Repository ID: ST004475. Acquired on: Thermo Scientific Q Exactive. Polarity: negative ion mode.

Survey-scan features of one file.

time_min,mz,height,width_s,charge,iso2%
9.57,96.961,4.5e6,9,-,-
9.60,78.981,5.3e5,10,-,-
9.63,97.000,9.8e5,7,-,-
9.66,96.939,8.9e5,9,-,-
9.66,289.010,3.6e5,6,1,-
9.67,579.026,2.3e6,5,1,5
9.67,585.047,8.1e5,5,1,4
9.71,98.974,4.4e5,5,-,-
9.75,96.939,6.8e5,7,-,-
9.76,505.988,8.2e6,9,1,3
9.76,426.022,1.3e6,8,1,2
9.78,97.000,6.7e5,11,-,-
9.89,254.913,4.1e5,38,-,-
9.96,97.000,3.8e5,7,-,-
10.07,280.035,6.4e5,22,1,-
10.08,242.080,4.7e6,26,1,-
10.09,168.043,3.3e6,27,1,-
10.20,482.961,6.9e5,10,1,4
10.20,194.906,6.3e5,35,-,-
10.27,131.083,8.4e5,38,-,-
10.58,742.068,6.3e5,7,1,6
10.59,611.145,1.1e6,11,1,7
10.59,305.069,5.8e5,11,2,-
11.28,145.098,2.4e6,33,1,-
12.64,105.989,1.4e6,575,-,-
12.67,217.003,1.3e6,199,1,1
12.74,201.025,4.3e5,126,-,-
12.87,147.030,6.6e5,22,1,-
12.96,88.988,5.2e5,19,1,-
12.99,96.960,7.5e5,11,-,-
13.02,194.906,2.0e6,12,-,-
13.03,191.020,3.4e6,22,1,1
13.03,116.929,1.2e6,12,-,-
13.13,174.947,3.6e5,39,-,-
13.25,75.008,3.3e6,3,1,-
13.25,89.024,3.1e6,3,1,-
13.25,119.035,2.8e6,3,1,1
13.25,103.040,6.9e5,3,-,-
13.25,98.025,5.2e5,3,-,-
13.25,111.020,4.5e5,3,-,-
14.50,75.008,2.2e6,3,-,-
14.50,119.035,1.5e6,3,-,-
14.50,103.040,4.5e5,3,-,-
14.50,111.020,3.6e5,3,-,-
14.83,119.035,1.2e6,3,1,-
15.42,134.047,7.8e6,9,1,-
15.42,121.030,4.5e6,603,-,-
15.42,109.041,3.8e5,13,-,-
15.52,124.052,5.0e5,5,-,-
15.53,96.960,4.6e5,7,-,-
15.54,119.035,2.0e6,2,1,-
15.54,75.008,1.9e6,2,1,-
15.54,111.020,6.4e5,11,-,-
15.54,103.040,5.0e5,12,-,-
15.54,235.953,3.9e5,19,-,-
15.55,147.030,7.0e5,23,1,-
15.55,133.014,4.0e5,16,1,-
15.56,111.009,6.3e5,14,1,4
15.56,88.988,5.3e5,131,-,-
15.57,191.020,7.2e6,16,1,4
15.57,116.929,1.4e6,7,-,-
15.57,134.895,4.0e5,5,-,-
15.58,196.895,1.5e6,5,-,-
15.59,96.970,1.6e7,12,1,1
15.59,78.959,5.3e6,13,-,-
15.59,194.946,1.1e6,8,-,-
15.59,176.936,5.3e5,8,-,-
15.61,254.913,5.0e5,8,-,-
15.67,116.072,4.5e5,24,1,-
15.78,174.947,1.7e6,135,-,-
15.90,294.993,5.1e5,75,1,3
16.06,119.035,1.5e6,2,1,86
16.18,103.040,3.8e5,3,-,-
16.19,119.035,1.9e6,2,1,-
16.19,75.008,1.4e6,4,-,-
16.19,130.087,7.3e5,4,-,-
16.19,111.020,4.6e5,4,-,-
16.64,119.035,2.2e6,2,1,55
16.64,75.008,1.5e6,3,-,-
16.64,111.020,5.7e5,2,-,-
16.64,103.040,5.4e5,2,-,-
16.64,389.291,3.7e5,26,1,-
16.85,119.035,1.5e6,4,1,-
16.85,111.020,4.5e5,5,-,-
17.03,96.960,6.0e5,9,-,-
17.12,119.035,1.1e6,4,1,-
17.12,120.035,3.9e5,2,-,-
17.18,195.906,8.7e5,125,-,-
17.18,272.883,4.4e5,113,-,-
17.19,194.906,5.2e6,128,-,-
17.19,96.960,6.1e5,44,-,-
17.22,119.035,1.8e6,2,-,-
17.22,121.031,9.9e5,2,-,-
17.22,111.020,4.4e5,2,-,-
17.22,103.040,4.2e5,3,-,-
17.27,119.035,1.5e6,2,-,-
17.51,119.035,1.4e6,2,-,-
17.51,121.031,7.7e5,3,-,-
17.52,134.047,2.6e6,4,1,-
17.55,252.924,4.2e5,134,-,-
